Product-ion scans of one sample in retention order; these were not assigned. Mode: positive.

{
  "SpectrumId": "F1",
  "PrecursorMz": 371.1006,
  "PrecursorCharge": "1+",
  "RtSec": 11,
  "peakList": [[128.8403, 10], [128.8524, 9], [128.8714, 9], [128.9146, 9], [128.9563, 6], [143.0317, 12], [168.1733, 6], [170.9764, 7], [212.9607, 5], [262.7696, 11], [307.6741, 7], [317.9794, 7], [318.1410, 6], [318.2561, 7], [341.3755, 43], [343.2057, 10], [348.9322, 8], [355.0688, 100]]
}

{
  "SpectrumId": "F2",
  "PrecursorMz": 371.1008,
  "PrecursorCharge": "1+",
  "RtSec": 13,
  "peakList": [[128.8330, 7], [128.8417, 5], [128.8548, 13], [128.8966, 6], [128.9213, 5], [143.0243, 12], [159.0156, 5], [262.7724, 9], [265.0419, 5], [270.9678, 5], [317.9622, 5], [318.0401, 6], [318.1279, 7], [318.2457, 6], [341.2321, 9], [341.3548, 26], [343.2133, 11], [355.0686, 100]]
}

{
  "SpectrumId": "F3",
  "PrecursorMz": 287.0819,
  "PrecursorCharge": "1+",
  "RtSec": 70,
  "peakList": [[86.0661, 5], [94.9624, 5], [128.8279, 9], [128.8439, 6], [128.8690, 5], [128.8947, 6], [128.9078, 5], [143.0312, 15], [173.0680, 5], [177.0670, 100], [262.7655, 10], [278.9148, 5]]
}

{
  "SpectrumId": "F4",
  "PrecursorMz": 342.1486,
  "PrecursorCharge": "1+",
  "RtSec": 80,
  "peakList": [[128.8471, 6], [128.9011, 4], [128.9147, 5], [128.9575, 5], [143.0400, 9], [166.1217, 5], [190.8674, 5], [190.9249, 7], [190.9906, 37], [191.0608, 5], [191.0786, 5], [191.7763, 6], [211.1434, 100], [262.7626, 8], [307.6941, 6], [318.0246, 5], [318.1967, 5], [318.2454, 4]]
}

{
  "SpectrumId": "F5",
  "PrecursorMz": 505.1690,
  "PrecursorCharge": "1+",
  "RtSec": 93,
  "peakList": [[153.0404, 40], [203.0814, 11], [221.0916, 12], [285.0825, 100], [341.3349, 11], [467.1196, 7]]
}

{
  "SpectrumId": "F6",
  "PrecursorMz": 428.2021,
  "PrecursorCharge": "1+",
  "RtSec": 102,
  "peakList": [[128.8520, 9], [128.8645, 10], [128.9530, 11], [143.0366, 14], [169.1330, 100], [173.0742, 15], [262.7570, 11], [318.1520, 11], [318.1870, 8], [318.3543, 8], [328.1880, 7], [341.2131, 13], [341.3190, 27], [341.3751, 18], [341.4198, 9], [343.1907, 14], [348.9177, 7], [353.2110, 23]]
}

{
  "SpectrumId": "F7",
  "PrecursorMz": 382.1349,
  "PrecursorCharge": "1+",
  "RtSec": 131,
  "peakList": [[128.8583, 4], [128.9128, 4], [136.0613, 100], [143.0292, 7], [262.7564, 5], [341.3330, 15]]
}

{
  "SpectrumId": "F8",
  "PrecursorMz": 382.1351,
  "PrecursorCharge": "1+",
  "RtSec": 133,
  "peakList": [[128.8332, 7], [128.8443, 9], [128.8563, 12], [128.8800, 8], [128.9228, 11], [136.0613, 100], [143.0297, 11], [156.9771, 6], [262.7529, 9], [307.6746, 9], [317.8409, 6], [317.9196, 7], [318.0817, 6], [318.1347, 7], [318.2570, 7], [341.3274, 41], [343.1895, 9], [353.1934, 8]]
}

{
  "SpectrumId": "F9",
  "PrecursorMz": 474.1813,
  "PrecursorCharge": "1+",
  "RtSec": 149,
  "peakList": [[128.8264, 5], [128.8351, 7], [128.8448, 6], [128.8686, 7], [128.8837, 4], [128.8958, 5], [143.0307, 6], [180.0875, 100], [260.1295, 5], [262.7592, 6], [318.1325, 4], [318.2691, 4], [318.3747, 5], [326.8527, 4], [341.3347, 28], [343.1951, 8], [467.1278, 18]]
}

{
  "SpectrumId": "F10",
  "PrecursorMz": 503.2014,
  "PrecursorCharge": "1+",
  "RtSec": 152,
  "peakList": [[128.8693, 7], [143.0276, 7], [156.9737, 4], [262.7659, 6], [281.0509, 13], [299.0615, 10], [318.0875, 4], [318.1846, 5], [327.1692, 100], [341.3280, 22], [343.2056, 7], [348.9691, 5], [353.1879, 4], [467.1372, 13], [474.9814, 5]]
}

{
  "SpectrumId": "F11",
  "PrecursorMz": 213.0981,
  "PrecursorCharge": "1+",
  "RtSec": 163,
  "peakList": [[53.9022, 10], [53.9057, 14], [53.9123, 11], [53.9178, 17], [53.9224, 16], [53.9287, 12], [53.9312, 9], [53.9337, 7], [53.9367, 9], [53.9410, 14], [53.9443, 11], [53.9492, 9], [53.9568, 7], [53.9607, 11], [53.9702, 10], [53.9817, 11], [53.9931, 9], [185.1027, 100]]
}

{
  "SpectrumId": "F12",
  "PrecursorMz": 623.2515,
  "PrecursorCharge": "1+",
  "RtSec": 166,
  "peakList": [[180.0875, 25], [225.7966, 6], [235.9638, 6], [255.1064, 7], [262.7549, 10], [312.1295, 100], [318.0768, 8], [318.2260, 7], [341.2997, 8], [341.3523, 47], [341.4032, 11], [343.1913, 13], [353.1942, 8], [467.1191, 29], [474.9254, 12], [484.5918, 6], [572.1145, 32], [578.6326, 6]]
}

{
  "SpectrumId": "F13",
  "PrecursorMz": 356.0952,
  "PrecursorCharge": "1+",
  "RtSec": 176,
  "peakList": [[128.8461, 5], [128.8788, 5], [128.9000, 4], [128.9173, 4], [143.0358, 5], [180.0649, 100], [191.7706, 7], [198.0699, 5], [262.7598, 8], [286.0094, 10], [307.6849, 5], [341.3310, 23], [343.1945, 5], [348.9399, 5]]
}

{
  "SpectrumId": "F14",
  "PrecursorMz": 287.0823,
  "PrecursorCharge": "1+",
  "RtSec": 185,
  "peakList": [[70.9211, 6], [128.8406, 5], [128.8788, 4], [143.0278, 5], [177.0670, 100], [259.0745, 9], [262.7781, 6], [269.1133, 10], [270.0958, 9]]
}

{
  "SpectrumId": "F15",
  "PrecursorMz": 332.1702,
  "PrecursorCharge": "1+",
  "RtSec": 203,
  "peakList": [[128.8443, 6], [128.8534, 8], [128.8758, 7], [128.9034, 7], [128.9466, 6], [129.0549, 8], [135.0434, 8], [143.0346, 8], [153.0541, 7], [171.0646, 40], [190.9283, 9], [190.9879, 41], [191.0613, 8], [191.7689, 11], [213.0751, 58], [255.0856, 100], [262.7535, 9], [307.6818, 6]]
}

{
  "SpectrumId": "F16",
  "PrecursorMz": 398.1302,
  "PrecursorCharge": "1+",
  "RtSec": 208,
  "peakList": [[128.8277, 6], [128.8657, 5], [128.9035, 4], [128.9131, 5], [143.0328, 6], [192.8297, 4], [262.7388, 5], [266.0877, 100], [318.3869, 4], [341.3634, 23], [343.1664, 5], [353.2612, 4]]
}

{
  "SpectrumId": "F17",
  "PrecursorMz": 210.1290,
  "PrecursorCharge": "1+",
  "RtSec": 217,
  "peakList": [[53.9062, 11], [53.9090, 12], [53.9122, 14], [53.9183, 17], [53.9241, 21], [53.9296, 17], [53.9332, 15], [53.9351, 15], [53.9398, 12], [53.9432, 13], [53.9473, 17], [53.9558, 11], [53.9596, 10], [53.9673, 12], [53.9876, 12], [191.0892, 31], [192.0949, 100], [193.1013, 50]]
}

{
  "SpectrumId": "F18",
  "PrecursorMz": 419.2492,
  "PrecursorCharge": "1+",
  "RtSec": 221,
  "peakList": [[191.0892, 8], [192.0950, 22], [193.1014, 12], [210.1279, 100], [341.3264, 8]]
}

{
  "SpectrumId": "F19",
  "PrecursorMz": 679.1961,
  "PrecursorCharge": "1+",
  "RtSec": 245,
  "peakList": [[191.7749, 8], [262.7570, 11], [283.7889, 8], [340.1016, 100], [341.3349, 44], [343.1878, 14], [353.2555, 9], [353.2964, 9], [467.1162, 31], [474.9485, 9], [480.8271, 17], [503.1648, 10], [571.6252, 8], [572.1203, 16], [572.1835, 21], [623.8710, 11], [624.2437, 11], [672.6452, 29]]
}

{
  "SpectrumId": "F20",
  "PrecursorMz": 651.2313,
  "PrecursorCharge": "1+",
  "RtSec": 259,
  "peakList": [[191.7681, 8], [238.9634, 5], [262.7587, 9], [307.6792, 5], [318.1863, 6], [318.3948, 5], [341.2107, 4], [341.2828, 4], [341.3228, 21], [341.3786, 5], [343.1920, 7], [348.9427, 5], [353.2053, 4], [383.8455, 4], [467.1238, 17], [474.9500, 8], [530.2125, 100], [572.1299, 16]]
}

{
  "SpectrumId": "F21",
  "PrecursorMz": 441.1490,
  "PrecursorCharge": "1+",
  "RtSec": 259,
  "peakList": [[128.8464, 4], [128.8563, 6], [143.0303, 5], [262.7417, 5], [341.2949, 14], [343.1742, 5], [423.1388, 100]]
}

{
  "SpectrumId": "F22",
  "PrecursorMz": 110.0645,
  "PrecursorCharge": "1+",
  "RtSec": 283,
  "peakList": [[53.9161, 7], [53.9276, 7], [53.9354, 8], [53.9425, 5], [53.9504, 7], [53.9591, 6], [53.9678, 4], [58.0695, 10], [82.0695, 100], [100.0801, 71]]
}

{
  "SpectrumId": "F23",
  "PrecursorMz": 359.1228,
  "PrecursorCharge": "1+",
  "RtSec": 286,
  "peakList": [[105.0323, 8], [128.8474, 5], [128.8604, 5], [143.0363, 9], [180.0650, 100], [191.7707, 9], [230.1568, 7], [238.1058, 5], [244.1386, 6], [262.7587, 6], [270.0796, 20], [313.1293, 32], [318.1378, 6], [318.2584, 5], [341.1237, 98], [341.3240, 25], [343.1928, 6], [353.2096, 5]]
}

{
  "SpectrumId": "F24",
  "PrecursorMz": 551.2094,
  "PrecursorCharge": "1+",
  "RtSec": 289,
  "peakList": [[287.0996, 100], [311.1244, 5], [328.1500, 7], [329.1343, 4], [341.3321, 6], [361.1387, 5], [379.1492, 6], [415.1447, 6], [446.1916, 11], [489.1972, 10], [507.2076, 15], [533.1867, 17], [534.1706, 5]]
}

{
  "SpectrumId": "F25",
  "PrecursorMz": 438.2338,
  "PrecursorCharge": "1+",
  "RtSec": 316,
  "peakList": [[128.8569, 5], [143.0307, 5], [263.1503, 12], [307.6717, 5], [341.3776, 21], [343.2044, 5], [394.2437, 100]]
}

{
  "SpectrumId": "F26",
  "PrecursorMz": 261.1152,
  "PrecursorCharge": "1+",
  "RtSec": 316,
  "peakList": [[85.0280, 4], [132.1014, 5], [142.0493, 4], [165.0905, 13], [170.0442, 75], [183.1009, 26], [201.0928, 5], [201.1118, 18], [215.0731, 25], [215.1380, 7], [216.1224, 11], [243.1036, 8], [243.1334, 48], [244.1174, 100]]
}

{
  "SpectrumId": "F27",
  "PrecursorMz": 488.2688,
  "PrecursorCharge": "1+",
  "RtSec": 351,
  "peakList": [[128.8250, 10], [128.8361, 17], [128.8788, 9], [143.0285, 14], [191.0913, 10], [262.7473, 15], [279.1407, 13], [307.6690, 11], [323.1703, 10], [341.3260, 56], [343.1788, 14], [367.1952, 39], [395.2265, 68], [425.2370, 100], [453.2327, 29], [467.1021, 30], [471.2415, 19], [474.9470, 12]]
}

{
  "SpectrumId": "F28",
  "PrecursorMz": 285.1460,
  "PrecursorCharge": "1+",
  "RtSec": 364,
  "peakList": [[70.9210, 5], [76.9141, 5], [128.8496, 4], [128.8800, 5], [128.8851, 5], [128.9593, 4], [143.0221, 7], [173.0566, 9], [241.1467, 5], [249.1560, 9], [262.7553, 4], [267.1367, 100], [267.1715, 14]]
}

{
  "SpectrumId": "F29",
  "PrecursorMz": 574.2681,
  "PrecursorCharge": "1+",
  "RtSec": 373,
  "peakList": [[191.7712, 12], [262.7594, 12], [266.1067, 17], [283.7773, 6], [307.6829, 8], [318.1023, 12], [318.2326, 7], [341.2160, 6], [341.2841, 6], [341.3251, 40], [343.1942, 13], [348.9347, 7], [353.2091, 8], [398.1481, 100], [467.1264, 27], [474.9453, 8], [556.1861, 6], [572.1380, 27]]
}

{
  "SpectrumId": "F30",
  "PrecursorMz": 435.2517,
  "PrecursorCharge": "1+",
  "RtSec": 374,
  "peakList": [[128.8785, 8], [143.0386, 7], [153.1273, 9], [191.7754, 7], [193.0535, 12], [237.0427, 37], [255.0534, 43], [255.1584, 100], [262.7580, 10], [300.2139, 6], [314.2321, 17], [318.0609, 6], [341.3386, 31], [343.1908, 10], [348.2188, 11], [359.1489, 9], [374.2353, 9], [417.1230, 8]]
}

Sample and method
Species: Homo sapiens
Acquired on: LTQ Orbitrap
Study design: Postprandial urine metabolomics in a randomized, single-blinded, two-arm trial of bilberry (Vaccinium myrtillus) and blueberry (Vaccinium corymbosum) supplements. Urine was collected at baseline and several times after intake to follow metabolite kinetics. The data were used to test feature-based molecular networking with nutrition-specific spectral libraries.
Sample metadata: material: urine; time: 0 min; method: positive ionization, DDA, LTQ Orbitrap; treatment: blueberry (Vaccinium corymbosum) supplement
Dataset: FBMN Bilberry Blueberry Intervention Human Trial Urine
